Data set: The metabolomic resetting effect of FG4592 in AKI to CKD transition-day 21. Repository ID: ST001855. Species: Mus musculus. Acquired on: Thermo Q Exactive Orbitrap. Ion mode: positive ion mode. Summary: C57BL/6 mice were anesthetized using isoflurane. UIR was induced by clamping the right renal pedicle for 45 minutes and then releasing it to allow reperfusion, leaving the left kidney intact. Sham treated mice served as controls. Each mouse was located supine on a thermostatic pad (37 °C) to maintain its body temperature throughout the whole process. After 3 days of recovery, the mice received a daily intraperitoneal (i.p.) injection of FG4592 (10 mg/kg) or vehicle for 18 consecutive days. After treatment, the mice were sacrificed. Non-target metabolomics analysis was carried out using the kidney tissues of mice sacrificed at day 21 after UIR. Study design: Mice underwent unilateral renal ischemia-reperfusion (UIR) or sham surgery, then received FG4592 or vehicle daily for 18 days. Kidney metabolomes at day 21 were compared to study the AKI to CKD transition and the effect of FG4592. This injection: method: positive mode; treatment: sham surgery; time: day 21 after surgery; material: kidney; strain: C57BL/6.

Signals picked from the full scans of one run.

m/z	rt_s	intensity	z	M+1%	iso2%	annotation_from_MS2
279.2	342	2.2e7	-	-	-
166.1	345	3.8e8	1	11	-
120.1	345	2.0e8	1	10	-	C8H10N+
121.1	345	1.8e7	1	5	6
130.0	345	5.6e6	-	-	-
118.1	345	5.3e6	1	7	26
131.0	345	3.7e6	-	-	-
120.1	346	2.2e8	1	9	-	C8H10N+
149.1	346	4.5e6	1	10	-	C9H9O2+
166.1	348	3.1e8	1	14	-
280.2	348	3.7e6	1	10	-
120.1	349	4.4e7	-	-	-
100.1	349	3.1e7	1	5	-
149.0	351	1.9e7	-	-	-
130.1	351	5.3e6	-	-	-
100.1	355	3.5e7	1	6	5
118.1	355	5.6e6	-	-	-
298.1	357	6.7e6	1	16	-	C14H20NO6+
100.1	358	3.1e7	1	6	6
149.0	358	2.0e7	1	9	2
132.1	358	3.8e6	-	-	-	C6H14NO2+
280.2	358	3.6e6	1	8	2
130.0	360	5.6e6	1	2	-
279.2	363	2.1e7	-	-	-
149.0	363	1.9e7	-	-	-
242.1	363	8.7e6	1	1	-
221.1	363	8.1e6	1	8	-
220.1	366	1.3e7	-	-	-
279.2	372	2.0e7	1	19	-
118.1	372	5.3e6	1	7	11
149.0	374	1.9e7	-	-	-
302.2	374	5.6e6	-	-	-
132.1	375	3.7e6	1	8	-
100.1	380	3.0e7	-	-	-
243.7	383	7.7e6	-	-	-
130.1	383	5.5e6	-	-	-
521.3	383	4.1e6	-	-	-
132.1	389	3.8e6	-	-	-	C6H14NO2+
100.1	390	3.2e7	-	-	-
149.0	390	1.9e7	-	-	-
130.0	392	5.5e6	-	-	-
279.2	395	2.0e7	-	-	-
149.0	395	1.8e7	-	-	-
130.1	395	5.4e6	-	-	-
132.1	395	3.7e6	1	8	-	C6H14NO2+
100.1	397	2.8e7	-	-	-
188.1	400	1.7e7	-	-	-
205.1	403	1.3e8	1	11	-	C11H13N2O2+
200.0	403	1.2e8	1	1	1
189.1	403	1.6e7	-	-	-
146.1	403	6.2e6	1	11	3
130.1	403	6.1e6	-	-	-
118.1	403	5.7e6	1	12	-
159.1	403	5.0e6	1	11	3	C10H11N2+
154.0	404	1.4e8	1	7	27	C8H9ClN+
156.0	404	4.4e7	1	0	-
201.1	404	4.4e7	1	2	-
188.1	404	4.0e7	1	12	-
149.0	404	1.9e7	-	-	-
203.0	404	1.4e7	1	3	5
155.0	404	1.2e7	1	3	1
256.8	404	8.7e6	-	-	-
384.8	404	5.7e6	-	-	-
157.0	404	4.2e6	-	-	-
154.0	405	1.2e8	1	8	-	C8H9ClN+
201.0	405	3.7e7	1	3	2
280.2	405	3.8e6	-	-	-
200.0	407	9.9e7	1	1	1
202.0	407	3.2e7	1	2	1
261.1	408	8.1e6	-	-	-
154.0	408	6.5e6	-	-	-
279.2	411	2.1e7	-	-	-
149.0	411	1.9e7	-	-	-
118.1	411	5.5e6	-	-	-
132.1	411	4.1e6	1	6	-	C6H14NO2+
130.1	414	5.3e6	-	-	-
100.1	417	3.4e7	-	-	-
279.2	422	1.9e7	-	-	-
130.1	422	5.4e6	-	-	-
100.1	426	3.4e7	-	-	-
149.0	426	2.0e7	-	-	-
130.0	426	6.1e6	-	-	-
114.1	426	3.9e6	1	8	-
118.1	429	5.4e6	1	6	12
132.1	429	4.1e6	-	-	-
83.1	429	3.9e6	-	-	-
130.1	431	5.2e6	-	-	-
100.1	439	3.2e7	-	-	-
316.2	440	2.5e7	1	21	2	C16H30NO5+
130.1	442	5.2e6	1	1	-
279.2	443	2.0e7	-	-	-
100.1	445	3.5e7	-	-	-
132.1	445	3.7e6	-	-	-
300.2	451	9.0e6	1	6	-
294.9	451	3.9e6	-	-	-
279.2	453	2.1e7	-	-	-
149.0	454	2.0e7	-	-	-
118.1	459	5.2e6	-	-	-
132.1	462	3.8e6	-	-	-
188.1	465	3.7e6	1	9	-	C8H14NO2S+
